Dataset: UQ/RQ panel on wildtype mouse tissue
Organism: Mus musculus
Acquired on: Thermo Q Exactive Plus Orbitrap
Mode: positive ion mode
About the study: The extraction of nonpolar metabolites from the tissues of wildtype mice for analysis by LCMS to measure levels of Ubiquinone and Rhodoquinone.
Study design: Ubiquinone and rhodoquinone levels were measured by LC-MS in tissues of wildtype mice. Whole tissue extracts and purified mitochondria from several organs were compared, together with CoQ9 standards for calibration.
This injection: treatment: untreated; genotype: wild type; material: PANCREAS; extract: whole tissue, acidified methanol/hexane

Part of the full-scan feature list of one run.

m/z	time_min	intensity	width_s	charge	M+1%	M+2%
620.600	4.84	5.6e5	4	1	45	11
602.588	4.84	3.6e5	5	1	40	-
704.642	4.85	5.7e4	5	1	43	27
660.619	4.92	1.0e5	5	1	43	13
998.291	4.92	6.1e4	4	1	82	-
685.391	4.95	2.1e5	52	-	-	-
634.616	4.95	1.7e5	6	1	46	17
750.408	4.96	1.7e5	4	1	45	54
647.461	4.96	1.3e5	4	1	45	-
608.600	4.96	8.2e4	6	1	56	-
616.598	4.97	1.3e5	9	1	43	16
610.186	4.99	1.6e6	4	1	61	46
631.115	4.99	2.0e5	3	1	55	55
738.505	5.00	5.7e4	74	-	-	-
652.638	5.00	4.9e4	18	1	42	-
603.524	5.01	3.2e5	16	1	42	-
686.398	5.01	8.3e4	73	-	-	-
614.626	5.01	6.7e4	19	-	-	-
771.612	5.01	6.5e4	4	1	60	-
610.627	5.02	3.7e5	17	1	44	-
612.611	5.02	1.8e5	25	1	46	-
638.660	5.02	9.8e4	16	-	-	-
797.643	5.02	5.7e4	7	1	64	-
741.525	5.03	1.0e5	7	-	-	-
740.523	5.03	7.3e4	9	-	-	-
750.546	5.03	6.6e4	8	-	-	-
648.630	5.04	3.2e6	6	1	47	12
630.619	5.04	2.0e6	6	1	48	12
670.612	5.04	3.7e5	6	1	48	11
674.642	5.04	1.2e5	6	1	50	-
742.523	5.04	8.7e4	8	1	62	-
909.706	5.04	8.5e4	7	1	61	-
935.717	5.04	5.9e4	6	1	56	-
686.586	5.04	5.2e4	6	1	47	-
883.692	5.05	5.9e4	7	1	69	-
656.635	5.05	5.4e4	4	1	50	-
622.615	5.09	6.6e5	5	1	47	12
604.606	5.09	4.6e5	5	1	45	11
644.599	5.09	6.8e4	6	1	41	-
824.657	5.19	6.6e4	4	1	58	-
911.723	5.23	7.2e4	25	-	-	-
906.783	5.23	6.1e4	6	1	54	-
662.646	5.24	6.9e4	8	-	-	-
912.740	5.24	5.1e4	13	-	-	-
636.631	5.27	2.6e5	6	1	47	-
618.620	5.27	1.8e5	6	1	46	11
705.133	5.33	8.6e4	4	1	56	62
617.588	5.33	5.2e4	14	-	-	-
684.204	5.34	8.0e5	4	1	66	52
615.580	5.35	5.4e5	14	-	-	-
793.615	5.36	2.5e5	4	-	-	-
794.619	5.36	2.2e5	4	1	37	-
631.545	5.37	6.8e4	13	-	-	-
616.583	5.38	2.3e5	14	-	-	-
676.662	5.38	9.3e4	6	1	48	18
658.648	5.38	5.2e4	6	1	52	16
628.376	5.39	1.1e5	5	1	42	8
869.720	5.39	6.0e4	15	-	-	-
638.657	5.40	1.4e5	15	1	43	8
909.700	5.40	6.0e4	15	1	66	-
867.706	5.42	6.2e4	9	1	70	-
744.554	5.42	6.0e4	49	1	56	-
753.573	5.43	6.5e4	7	1	59	29
752.559	5.43	5.5e4	5	-	-	-
650.646	5.44	1.4e6	7	1	45	12
632.636	5.44	8.5e5	7	1	48	12
672.627	5.44	1.1e5	6	1	50	15
699.598	5.45	9.2e4	4	1	46	13
721.585	5.45	7.4e4	4	1	22	-
833.584	5.56	8.5e4	5	1	63	48
817.610	5.56	7.1e4	4	1	64	34
717.432	5.56	4.7e4	5	1	66	19
795.632	5.57	1.4e5	4	1	57	26
812.657	5.57	1.1e5	6	1	59	27
808.599	5.64	9.4e4	9	1	68	-
944.772	5.64	6.8e4	4	1	71	38
894.727	5.66	6.1e4	7	-	-	-
664.658	5.67	5.6e4	8	-	-	-
893.712	5.68	8.1e4	22	-	-	-
871.739	5.68	5.7e4	12	1	61	-
890.795	5.70	4.7e4	10	1	47	-
894.748	5.77	5.3e4	6	-	-	-
920.769	5.82	1.4e5	6	1	77	34
941.698	5.83	1.2e5	6	1	60	-
925.728	5.83	8.3e4	7	1	70	37
967.710	5.83	6.5e4	7	1	71	30
946.786	5.83	6.3e4	8	1	84	-
917.698	5.91	1.2e5	8	1	57	-
901.727	5.91	8.0e4	7	1	65	28
865.666	5.91	6.3e4	8	1	61	-
919.709	5.91	5.3e4	10	-	-	-
896.764	5.94	1.1e5	9	1	72	-
875.710	5.95	6.7e4	9	1	62	27
870.755	5.97	9.7e4	9	1	60	-
891.681	5.97	9.4e4	10	1	69	-
758.223	5.98	4.7e5	7	1	77	60
808.669	6.04	2.0e5	5	1	58	16
922.783	6.08	6.5e4	9	-	-	-
641.592	6.14	6.9e4	26	-	-	-
897.757	6.14	5.1e4	23	-	-	-
610.576	6.18	8.2e4	26	1	45	-
640.589	6.19	1.5e5	29	-	-	-
668.621	6.24	2.1e5	40	1	45	12
969.731	6.24	6.1e4	9	-	-	-
948.804	6.24	4.9e4	9	1	75	-
922.788	6.25	8.6e4	9	1	81	37
927.742	6.25	7.5e4	8	1	72	34
943.717	6.26	9.6e4	8	1	69	36
901.722	6.28	5.5e4	7	1	65	-
903.743	6.34	2.1e5	7	-	-	-
898.788	6.34	1.5e5	8	1	61	-
919.717	6.35	1.8e5	8	1	65	-
904.746	6.37	1.1e5	7	-	-	-
877.728	6.38	2.5e5	7	1	60	15
893.702	6.38	2.3e5	9	1	62	-
872.773	6.38	1.7e5	8	1	59	25
867.687	6.38	1.3e5	8	1	55	-
851.714	6.38	1.1e5	7	1	63	22
846.759	6.38	7.7e4	7	1	67	28
841.673	6.39	5.4e4	9	1	67	37
817.456	6.45	5.7e4	70	-	-	-
612.611	6.48	1.1e5	126	1	47	-
945.733	6.52	4.7e4	14	1	64	-
639.611	6.65	6.4e4	35	-	-	-
697.655	6.70	8.9e4	28	1	27	-
638.608	6.71	1.3e5	35	-	-	-
879.630	6.72	6.4e4	18	1	65	-
696.652	6.73	1.7e5	28	-	-	-
879.611	6.75	5.5e4	4	-	-	-
666.641	6.76	9.5e4	30	1	45	-
921.734	6.81	1.8e5	9	1	61	-
923.754	6.81	5.6e4	7	-	-	-
905.762	6.82	2.2e5	7	1	65	-
900.806	6.82	1.2e5	7	1	60	-
879.756	6.85	3.0e5	8	1	63	20
895.718	6.85	2.7e5	10	1	58	32
874.789	6.85	1.6e5	8	1	58	24
848.773	6.90	8.2e4	9	1	56	-
869.702	6.91	1.9e5	9	1	61	27
832.242	6.92	2.9e5	8	1	79	70
853.728	6.93	1.9e5	9	1	55	-
827.716	6.94	5.1e4	7	1	65	-
843.693	6.95	5.5e4	8	1	47	-
923.754	7.40	1.6e5	9	1	67	36
907.784	7.40	1.5e5	10	1	66	-
902.826	7.41	7.1e4	10	1	65	-
897.733	7.43	1.8e5	11	1	60	26
881.762	7.44	1.9e5	9	1	62	-
876.805	7.44	8.6e4	9	1	61	21
855.747	7.52	1.0e5	9	1	55	13
871.719	7.54	8.9e4	12	1	59	27
615.575	7.63	4.9e4	29	-	-	-
906.261	8.15	9.0e4	13	-	-	-
907.262	8.15	8.4e4	13	1	84	52
925.773	8.21	5.5e4	12	-	-	-
615.575	9.69	8.0e4	70	-	-	-
913.535	9.70	6.0e4	1	-	-	-
815.538	9.70	4.8e4	1	-	-	-
738.509	9.70	8.2e5	5	1	46	-
752.560	9.70	4.9e5	6	1	46	20
772.528	9.70	3.4e5	3	1	48	-
889.531	9.70	1.2e5	3	-	-	-
879.489	9.70	6.3e4	1	-	-	-
795.413	9.70	5.9e4	2	-	-	-
829.442	9.70	5.6e4	1	-	-	-
725.528	9.70	5.3e4	2	-	-	-
837.455	9.70	4.9e4	1	-	-	-
833.433	9.70	4.8e4	2	-	-	-
744.557	9.71	7.7e5	9	1	49	-
770.572	9.71	6.2e5	7	1	45	-
769.560	9.71	2.0e5	7	-	-	-
816.664	9.71	1.5e5	10	-	-	-
702.543	9.71	1.4e5	14	-	-	-
796.590	9.71	1.3e5	10	1	61	-
794.573	9.71	1.0e5	8	-	-	-
778.572	9.71	1.0e5	6	-	-	-
857.406	9.71	7.1e4	1	-	-	-
801.457	9.71	6.9e4	3	-	-	-
804.569	9.71	6.2e4	5	-	-	-
696.501	9.71	5.6e4	5	-	-	-
865.494	9.71	5.4e4	1	-	-	-
891.532	9.71	5.4e4	2	1	66	-
842.680	9.71	5.2e4	3	1	53	-
927.544	9.71	4.9e4	4	-	-	-
777.556	9.71	4.8e4	1	-	-	-
812.625	9.71	2.4e5	4	-	-	-
827.471	9.71	7.8e4	4	-	-	-
899.492	9.71	5.4e4	2	-	-	-
728.560	9.71	1.7e5	9	1	50	-
730.572	9.71	9.5e4	9	-	-	-
888.526	9.71	8.1e4	3	-	-	-
913.519	9.71	5.3e4	1	-	-	-
779.574	9.71	5.2e4	4	-	-	-
899.510	9.71	4.8e4	3	-	-	-
890.526	9.72	8.5e4	2	-	-	-
949.575	9.72	7.8e4	3	-	-	-
887.513	9.72	6.9e4	3	-	-	-
886.503	9.72	6.7e4	4	-	-	-
891.543	9.72	5.0e4	1	-	-	-
871.474	9.72	5.0e4	1	-	-	-
